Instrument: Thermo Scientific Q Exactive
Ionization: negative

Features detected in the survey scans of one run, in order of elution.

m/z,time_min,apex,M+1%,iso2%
168.064,4.16,4.0e4,-,-
95.980,4.19,4.2e5,-,-
183.066,4.19,4.2e5,-,-
203.082,4.19,4.1e5,13,-
132.082,4.19,3.9e5,10,-
239.059,4.19,3.2e5,8,12
179.035,4.19,3.2e5,15,-
221.154,4.19,2.8e5,15,-
96.977,4.19,2.8e5,-,-
118.030,4.19,2.4e5,-,-
401.087,4.19,2.3e5,-,-
165.040,4.19,2.2e5,-,-
156.001,4.19,1.6e5,20,-
249.088,4.19,1.4e5,-,-
105.979,4.19,1.4e5,-,-
232.979,4.19,1.2e5,-,-
301.119,4.19,1.2e5,-,-
167.019,4.19,1.1e5,-,-
331.267,4.19,1.1e5,-,-
220.147,4.19,9.2e4,-,-
352.213,4.19,8.9e4,-,-
235.121,4.19,8.8e4,-,-
222.990,4.19,7.4e4,-,-
96.985,4.19,7.3e4,-,-
105.046,4.19,7.3e4,-,-
291.114,4.19,7.2e4,-,-
77.969,4.19,6.9e4,-,-
153.067,4.19,6.6e4,-,-
185.081,4.19,6.3e4,-,-
139.076,4.19,5.7e4,-,-
308.186,4.19,5.4e4,-,-
512.268,4.19,5.4e4,-,-
131.061,4.19,5.3e4,-,-
90.035,4.19,5.2e4,-,-
365.117,4.19,5.2e4,-,-
149.009,4.19,5.2e4,-,-
244.137,4.19,5.1e4,-,-
96.976,4.19,4.9e4,-,-
79.957,4.19,4.8e4,-,-
240.059,4.19,4.7e4,-,-
112.015,4.19,4.2e4,-,-
145.050,4.19,3.9e4,-,-
313.181,4.19,3.9e4,-,-
328.109,4.19,3.8e4,-,-
117.928,4.19,3.8e4,-,-
236.105,4.21,3.7e5,13,-
185.154,4.21,3.6e5,13,-
78.919,4.21,3.5e5,-,-
297.243,4.21,3.5e5,17,-
176.071,4.21,2.6e5,-,-
135.945,4.21,2.4e5,-,-
187.051,4.21,2.2e5,12,-
108.045,4.21,1.8e5,-,-
143.061,4.21,1.6e5,-,-
137.986,4.21,1.6e5,16,-
205.061,4.21,1.5e5,-,-
151.040,4.21,1.5e5,-,-
152.046,4.21,9.5e4,-,-
137.940,4.21,9.0e4,-,-
108.021,4.21,8.1e4,-,-
351.221,4.21,8.0e4,-,-
309.170,4.21,7.0e4,-,-
209.067,4.21,6.2e4,-,-
103.040,4.21,5.0e4,-,-
91.022,4.21,4.9e4,-,-
213.015,4.21,4.8e4,-,-
112.004,4.21,4.5e4,-,-
141.067,4.21,4.0e4,-,-
218.987,4.21,4.0e4,-,-
166.051,4.24,2.5e5,-,-
181.017,4.24,2.3e5,-,-
191.979,4.24,1.5e5,-,-
167.020,4.24,1.4e5,-,-
287.103,4.24,1.2e5,-,-
391.288,4.24,1.1e5,-,-
84.009,4.24,9.9e4,-,-
145.087,4.24,9.3e4,-,-
136.991,4.24,8.6e4,-,-
209.154,4.24,8.3e4,-,-
122.975,4.24,6.7e4,-,-
112.999,4.24,6.5e4,-,-
191.107,4.24,6.5e4,-,-
117.019,4.24,5.9e4,-,-
295.227,4.24,5.9e4,-,-
119.050,4.24,5.6e4,-,-
138.056,4.24,5.4e4,-,-
200.119,4.24,4.9e4,-,-
141.046,4.24,4.5e4,-,-
146.024,4.26,4.4e5,11,-
329.152,4.26,4.3e5,17,32
80.916,4.26,4.1e5,-,-
116.928,4.26,3.6e5,-,-
131.037,4.26,3.6e5,-,-
131.069,4.26,3.5e5,-,-
173.072,4.26,3.4e5,-,-
299.259,4.26,2.8e5,-,-
165.055,4.26,2.6e5,-,-
147.012,4.26,2.4e5,-,-
187.054,4.26,2.4e5,-,-
118.066,4.26,2.3e5,-,-
